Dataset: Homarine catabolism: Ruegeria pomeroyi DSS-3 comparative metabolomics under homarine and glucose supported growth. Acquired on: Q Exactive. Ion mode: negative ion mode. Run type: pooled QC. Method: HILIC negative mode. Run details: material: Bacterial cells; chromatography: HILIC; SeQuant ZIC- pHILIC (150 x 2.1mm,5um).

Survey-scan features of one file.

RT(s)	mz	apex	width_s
1306	153.0296	5.0e4	14
1306	167.0566	3.9e4	10
1307	61.0167	1.6e5	6
1307	61.0139	6.4e4	8
1307	117.0446	4.8e4	6
1307	137.0539	4.3e4	18
1307	217.0725	4.1e4	20
1308	131.0352	3.5e5	31
1308	150.0663	2.9e5	86
1308	124.0505	2.9e5	88
1308	125.0345	2.6e5	60
1308	120.0191	1.1e5	13
1308	183.0668	5.6e4	32
1308	115.0049	5.2e4	6
1308	141.0659	4.7e4	28
1308	168.0770	4.6e4	36
1308	115.0289	4.5e4	32
1308	232.0836	4.5e4	22
1309	94.9918	2.7e5	7
1309	61.0013	1.3e5	7
1309	73.0156	6.5e4	94
1309	149.0346	6.1e4	34
1309	182.0563	6.0e4	18
1309	204.0885	5.6e4	14
1309	169.0510	5.2e4	17
1309	142.0400	5.2e4	34
1309	147.0553	5.1e4	28
1312	238.8884	4.2e4	13
1312	280.9050	4.7e4	42
1312	218.0678	4.5e4	11
1312	328.8786	4.4e4	16
1312	95.0600	4.0e4	10
1313	61.0166	1.8e5	6
1313	203.0567	6.4e4	10
1313	200.0572	5.8e4	8
1313	226.8059	4.3e4	10
1313	143.0352	4.1e4	8
1313	199.0618	4.0e4	21
1313	115.0056	3.9e4	16
1314	61.0266	4.4e4	10
